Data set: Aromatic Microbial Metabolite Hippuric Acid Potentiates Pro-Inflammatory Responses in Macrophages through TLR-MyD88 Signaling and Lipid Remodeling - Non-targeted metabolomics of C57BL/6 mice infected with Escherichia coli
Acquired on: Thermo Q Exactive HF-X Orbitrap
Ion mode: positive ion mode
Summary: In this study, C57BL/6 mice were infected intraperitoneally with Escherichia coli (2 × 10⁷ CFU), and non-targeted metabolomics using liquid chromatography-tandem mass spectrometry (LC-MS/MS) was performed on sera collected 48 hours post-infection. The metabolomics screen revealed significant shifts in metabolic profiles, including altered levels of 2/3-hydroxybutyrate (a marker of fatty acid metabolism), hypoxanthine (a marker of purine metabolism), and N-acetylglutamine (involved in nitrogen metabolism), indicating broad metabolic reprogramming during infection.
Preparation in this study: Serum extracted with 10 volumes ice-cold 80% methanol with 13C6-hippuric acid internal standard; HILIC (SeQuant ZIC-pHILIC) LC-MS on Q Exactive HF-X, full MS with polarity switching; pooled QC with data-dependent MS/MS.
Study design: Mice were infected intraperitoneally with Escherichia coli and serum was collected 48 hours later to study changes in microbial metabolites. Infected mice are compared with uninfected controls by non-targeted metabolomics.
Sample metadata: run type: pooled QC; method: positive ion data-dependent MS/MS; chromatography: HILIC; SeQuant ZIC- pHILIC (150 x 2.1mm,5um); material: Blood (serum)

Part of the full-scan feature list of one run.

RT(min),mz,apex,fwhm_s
16.82,64.0161,9.7e5,27
16.82,242.9177,9.6e5,28
16.82,128.9539,9.2e5,18
16.82,173.0814,8.9e5,52
16.82,440.8638,3.8e5,25
16.86,124.0972,1.7e6,93
16.88,220.9357,2.5e6,47
16.88,59.0608,1.8e6,3
16.88,264.8995,3.3e5,19
16.89,104.0709,7.4e6,4
16.89,59.0607,1.8e6,16
16.92,149.0238,7.5e6,18
16.92,135.1020,5.2e6,33
16.92,152.1286,2.1e6,45
16.94,198.9537,7.3e6,17
16.94,396.8998,1.4e6,65
16.94,212.0897,5.0e5,15
16.94,594.8461,3.6e5,40
16.94,176.9674,3.1e5,30
16.95,194.0850,6.0e6,9
16.95,88.0759,5.7e6,8
16.97,149.0237,7.5e6,4
16.97,122.0815,5.9e6,40
16.97,171.1133,3.9e6,43
16.97,217.1076,3.1e6,22
16.97,172.1337,1.9e6,39
16.97,190.1079,1.2e6,43
17.00,156.0772,1.5e6,30
17.00,418.8817,7.0e5,33
17.00,572.8641,6.8e5,51
17.02,135.1019,5.0e6,6
17.04,61.0400,1.8e6,16
17.05,198.9537,7.5e6,6
17.07,59.0608,1.9e6,6
17.11,171.1134,3.8e6,5
17.14,194.0852,6.1e6,5
17.14,59.0607,1.8e6,19
17.23,61.0400,1.5e6,9
17.26,217.1077,3.0e6,42
17.26,374.9178,2.3e6,129
17.29,212.0902,4.9e5,27
17.32,119.0859,3.2e5,161
17.34,88.0760,5.8e6,12
17.38,194.0851,6.4e6,16
17.38,118.0866,5.2e6,16
17.39,152.1286,2.0e6,18
17.41,171.1133,4.0e6,16
17.42,396.8879,3.0e5,128
17.44,122.0815,5.5e6,26
17.47,198.9537,6.6e6,49
17.47,176.9675,3.1e5,15
17.48,61.0400,1.5e6,7
17.50,124.0972,1.6e6,12
17.50,158.9611,6.3e5,54
17.53,212.0900,4.7e5,21
17.54,149.0238,7.0e6,5
17.59,79.0215,9.0e5,173
17.61,118.0866,5.2e6,7
17.61,59.0607,1.8e6,10
17.61,136.0220,1.0e6,548
17.66,124.0972,1.7e6,12
17.66,61.0400,1.5e6,11
17.69,194.0851,6.6e6,10
17.70,149.0238,7.1e6,11
17.70,135.1020,5.9e6,18
17.70,217.9983,1.3e6,138
17.70,280.9943,8.3e5,138
17.72,158.9611,7.1e5,87
17.75,212.0906,6.8e5,4
17.76,104.0708,7.7e6,3
17.76,88.0759,5.7e6,4
17.78,124.0971,1.8e6,5
17.78,61.0399,1.6e6,7
17.79,176.9671,3.8e5,23
17.81,122.0814,5.7e6,10
17.81,88.0759,5.7e6,7
17.81,118.0865,5.3e6,12
17.81,172.1336,1.8e6,10
17.81,550.8822,8.2e5,91
17.82,194.0850,7.3e6,11
17.82,239.1396,3.6e6,97
17.82,53.0231,7.0e5,120
17.82,239.9676,3.1e5,130
17.82,220.1827,3.0e5,81
17.88,59.0607,1.8e6,19
17.90,88.0760,6.0e6,21
17.91,152.1285,2.4e6,25
17.91,61.0400,1.6e6,4
17.94,212.0898,6.3e5,25
17.95,194.0851,6.5e6,5
17.97,176.9676,3.3e5,28
18.00,61.0400,1.5e6,12
18.01,104.0710,7.5e6,8
18.01,212.1015,5.6e5,107
18.01,176.9763,3.3e5,30
18.03,172.1337,1.6e6,38
18.04,123.0407,1.0e6,102
18.06,149.0238,7.2e6,20
18.06,195.1233,5.3e5,43
18.06,257.9782,4.2e5,126
18.09,127.0757,3.7e5,363
18.10,135.1020,6.3e6,21
18.12,217.1076,3.0e6,28
18.15,59.0607,1.6e6,28
18.19,124.0972,2.1e6,30
18.20,104.0709,7.5e6,10
18.20,194.0851,6.7e6,8
18.26,104.0709,7.3e6,5
18.26,88.0760,5.6e6,10
18.28,135.1019,5.7e6,4
18.31,198.9537,6.3e6,55
18.34,115.0757,7.8e5,153
18.34,212.0904,6.0e5,24
18.34,176.9677,3.4e5,19
18.35,152.1285,2.5e6,13
18.38,135.1020,6.0e6,5
18.38,122.0815,5.1e6,19
18.38,61.0400,1.5e6,19
18.40,104.0709,7.7e6,16
18.40,88.0760,5.9e6,6
18.41,124.0972,1.9e6,11
18.43,212.0904,7.4e5,36
18.44,135.1019,6.2e6,5
18.44,129.0914,6.5e5,185
18.46,552.8457,3.1e5,89
18.48,212.0897,6.3e5,26
18.52,149.0238,7.0e6,9
18.52,124.0972,2.1e6,4
18.53,88.0760,5.4e6,4
18.53,61.0400,1.6e6,7
18.53,79.0214,9.8e5,58
18.54,213.0954,4.4e5,141
18.56,194.0851,6.9e6,17
18.56,172.1336,1.5e6,4
18.56,552.8583,3.7e5,66
18.57,88.0759,5.6e6,24
18.57,214.0913,3.3e6,25
18.59,235.9669,1.6e6,109
18.59,178.9759,4.9e5,140
18.62,214.0997,5.3e5,141
18.63,239.1395,3.7e6,33
18.65,194.0850,6.9e6,14
18.65,122.0815,4.9e6,6
18.65,398.8760,3.0e5,117
18.66,59.0607,1.6e6,6
18.69,124.0972,2.0e6,9
18.69,176.9758,3.2e5,22
18.72,104.0709,7.6e6,13
18.74,176.9763,3.1e5,25
18.75,259.9670,6.3e5,126
18.75,376.8939,5.6e5,82
18.75,550.8696,3.1e5,95
18.80,114.0917,7.7e6,6
18.81,528.9003,9.5e5,103
18.81,53.0235,6.7e5,130
18.82,212.0904,6.0e5,21
18.82,176.9681,3.0e5,7
18.87,171.1133,4.4e6,55
18.87,212.1016,5.1e5,20
18.87,60.0560,3.6e5,38
18.88,194.0851,6.7e6,12
18.88,239.1395,3.8e6,64
18.88,214.0914,3.1e6,18
18.88,53.0235,5.0e5,28
18.90,143.0400,5.0e5,134
18.91,212.0993,1.2e6,5
18.91,119.0399,6.7e5,77
18.91,212.1029,4.3e5,8
18.93,254.9490,3.0e5,116
19.00,156.9911,6.6e5,166
19.00,212.0908,4.1e5,6
19.05,194.0851,5.6e6,7
19.11,122.0815,5.2e6,13
19.11,276.9310,4.2e5,34
19.12,172.1336,7.0e6,7
19.12,242.9176,3.9e5,26
19.15,61.0400,1.6e6,62
19.21,176.9717,7.2e6,5
19.24,161.0965,7.6e5,16
19.24,220.1337,4.0e5,14
19.24,173.1177,3.7e5,18
19.25,276.1964,5.5e6,14
19.25,228.1964,2.0e6,12
19.25,234.1858,5.4e5,14
19.25,383.1412,3.3e5,11
19.25,205.0864,3.3e5,18
19.27,279.1596,4.6e6,22
19.27,109.1015,3.4e6,19
19.27,155.1070,1.2e6,24
19.27,290.2694,6.3e5,14
19.27,278.2483,5.1e5,11
19.27,107.0495,4.9e5,28
19.27,209.1905,4.4e5,16
19.27,355.3688,4.1e5,15
19.27,263.2374,4.0e5,11
19.27,464.3743,3.5e5,13
19.27,212.1650,3.2e5,14
19.28,88.0760,6.8e6,21
19.28,280.2640,2.9e6,11
19.28,419.3163,2.6e6,13
19.28,282.2796,2.2e6,11
19.28,194.1181,1.1e6,168
19.28,256.2640,7.9e5,12
19.28,310.3109,5.4e5,13
19.28,200.2014,4.9e5,11
19.28,228.2327,4.8e5,12
19.28,327.0786,4.3e5,11
19.28,200.1650,4.2e5,10
19.28,383.4002,4.0e5,13
19.28,236.0744,3.8e5,16
19.28,270.2796,3.7e5,11
19.28,321.3157,3.4e5,12
19.28,129.1277,3.0e5,133
19.30,168.1387,8.7e5,12
19.30,122.0967,6.3e5,19
19.30,219.0479,4.4e5,15
19.30,647.4600,3.3e5,13
19.30,172.1700,3.1e5,16
19.31,337.2603,5.9e5,16
19.33,128.9538,1.0e6,26
19.37,135.1019,6.9e6,48
19.37,64.0161,5.7e5,143
19.38,88.0760,6.5e6,5
19.50,88.0760,6.9e6,3
19.50,194.0851,3.7e6,9
19.53,135.1020,7.5e6,10
19.55,88.0760,7.1e6,3
19.55,104.0709,5.7e6,12
19.56,147.0557,4.7e5,26
19.58,88.0760,7.0e6,4
19.65,88.0759,6.9e6,8
19.65,152.1285,3.1e6,113
19.65,263.0820,3.6e5,15
19.67,217.1076,3.2e6,87
19.68,202.1806,1.5e6,44
19.71,217.1075,3.4e6,4
19.74,168.1235,1.3e6,28
19.77,104.0709,5.2e6,11
19.80,217.1076,3.2e6,8
19.80,194.0851,3.0e6,4
19.80,171.1133,2.7e6,15
19.86,194.0851,2.8e6,6
19.89,85.0511,3.0e5,88
19.94,239.1396,3.4e6,6
19.97,149.0238,7.7e6,4
19.97,88.0760,6.5e6,12
19.97,168.1235,2.0e6,13
19.98,104.0709,4.8e6,28
19.98,194.0851,2.6e6,4
20.01,217.1076,3.1e6,18
20.07,172.1337,2.2e6,10
20.16,149.0238,7.4e6,12
20.16,88.0760,5.9e6,11
20.16,151.0969,4.4e6,28
20.16,168.1235,2.7e6,12
20.17,326.3786,1.1e6,22
20.23,88.0760,5.5e6,10
20.29,151.0969,5.7e6,5
20.29,239.1395,3.9e6,8
20.29,168.1235,3.5e6,4
20.40,149.0237,7.4e6,18
20.44,194.0850,1.9e6,12
20.46,88.0759,5.1e6,5
20.49,239.1395,4.1e6,5
20.53,151.0969,5.4e6,21
20.56,88.0760,5.2e6,6
20.61,194.0850,1.7e6,5
20.62,332.3316,3.8e5,34
20.64,88.0759,5.2e6,17
20.71,239.1395,4.6e6,13
20.83,149.0237,7.3e6,11
20.86,194.0851,1.7e6,10
20.90,149.0238,7.4e6,5
20.92,239.1395,5.5e6,14
20.92,168.1235,3.5e6,12
20.99,151.0969,5.8e6,17
21.02,149.0237,7.6e6,16
21.02,171.1132,2.4e6,23
21.07,168.1234,3.8e6,6
21.11,194.0851,1.7e6,12
21.16,88.0760,5.2e6,8
21.25,149.0238,7.5e6,12
21.26,239.1395,6.1e6,19
21.27,88.0760,5.3e6,5
21.27,168.1235,3.9e6,13
21.29,104.0709,4.5e6,11
21.41,284.1973,4.9e5,148
21.44,149.0238,7.2e6,5
21.44,88.0760,5.8e6,10
21.44,168.1235,4.0e6,13
21.45,239.1396,6.6e6,12
21.48,195.1232,4.8e6,90
21.50,104.0709,4.7e6,11
21.56,239.1396,6.8e6,12
21.57,195.1233,4.9e6,11
21.62,149.0238,7.7e6,10
21.62,88.0760,7.1e6,12
21.63,168.1235,4.2e6,8
21.63,141.1139,3.0e6,33
21.63,194.0851,1.8e6,15
21.68,104.0709,5.1e6,10
21.69,168.1235,4.2e6,6
21.69,100.0760,1.1e6,386
21.73,149.0238,7.4e6,5
21.73,239.1396,6.7e6,4
21.73,217.1076,3.1e6,4
21.76,88.0760,7.0e6,4
21.79,104.0709,5.4e6,4
21.79,152.1285,3.1e6,119
21.81,149.0238,7.3e6,8
21.81,151.0969,6.5e6,55
21.81,217.1076,3.2e6,20
21.82,239.1396,6.7e6,8
21.82,195.1232,5.0e6,21
21.82,168.1235,4.1e6,7
21.82,141.1139,3.3e6,12
21.82,194.0851,2.2e6,9
21.91,149.0238,7.4e6,6
21.91,168.1235,4.2e6,9
21.93,239.1396,6.9e6,6
21.93,194.0851,2.1e6,8
21.93,172.1336,1.9e6,45
22.00,104.0709,5.7e6,13
22.03,141.1139,3.5e6,9
22.03,194.0851,2.1e6,3
22.05,168.1235,4.2e6,12
22.07,149.0238,7.3e6,5
22.09,135.1020,7.7e6,5
22.09,239.1396,7.0e6,8
22.13,195.1233,4.7e6,12
22.15,104.0709,6.1e6,12
22.15,194.0851,2.3e6,5
22.18,151.0969,6.3e6,25
22.30,104.0709,6.4e6,14
22.31,149.0238,7.6e6,13
22.31,194.0851,2.6e6,7
22.33,168.1235,4.2e6,7
22.33,130.1594,2.3e6,97
22.37,152.1285,3.3e6,74
22.39,168.1235,4.2e6,4
22.39,141.1139,3.9e6,22
22.40,194.0851,2.6e6,5
22.42,88.0760,7.2e6,6
22.43,151.0969,6.5e6,10
22.45,239.1395,6.9e6,10
22.45,171.1133,4.2e6,88
22.46,104.0709,6.6e6,6
22.50,149.0237,7.6e6,12
22.50,88.0759,6.0e6,12
22.53,135.1019,7.6e6,4
22.53,239.1395,7.0e6,11
22.53,194.0851,2.7e6,10
22.55,104.0709,6.7e6,14
22.55,168.1234,4.3e6,11
22.67,194.0850,2.8e6,5
22.70,141.1138,3.9e6,24
22.71,194.0851,2.9e6,7
22.74,239.1396,7.2e6,9
22.74,168.1235,4.2e6,9
22.77,130.1594,2.5e6,24
22.83,194.0852,2.9e6,6
22.90,239.1396,7.1e6,26
22.92,135.1020,7.7e6,8
22.95,104.0709,7.4e6,8
22.95,168.1236,4.3e6,11
22.95,141.1139,4.0e6,18
22.96,151.0969,7.0e6,28
22.96,194.0852,3.1e6,5
23.02,61.0400,1.8e6,75
23.04,194.0851,3.3e6,4
23.10,135.1020,7.7e6,17
23.11,88.0760,4.5e6,22
23.14,168.1235,4.5e6,22
23.14,194.0852,3.3e6,8
23.29,73.0650,1.3e6,245
23.30,130.1595,2.8e6,29
23.31,151.0969,7.0e6,24
23.31,194.0852,4.0e6,6
23.31,217.1076,3.5e6,50
23.37,141.1139,4.0e6,10
23.39,194.0851,3.4e6,5
23.42,135.1019,7.6e6,15
23.46,217.1076,3.3e6,10
23.48,194.0852,3.5e6,6
23.49,151.0969,7.2e6,8
23.51,168.1235,4.7e6,9
23.51,141.1139,4.3e6,19
23.51,104.1073,1.4e6,168
23.52,171.1133,5.6e6,62
23.52,195.1232,5.3e6,78
23.52,172.1337,2.0e6,206
23.52,83.0606,1.1e6,303
23.57,151.0969,6.9e6,12
23.58,135.1019,7.2e6,4
23.59,168.1235,4.6e6,11
23.59,194.0851,3.7e6,5
23.64,239.1396,7.3e6,12
23.65,194.0851,3.9e6,4
23.65,61.0400,2.1e6,27
23.67,171.1133,5.5e6,11
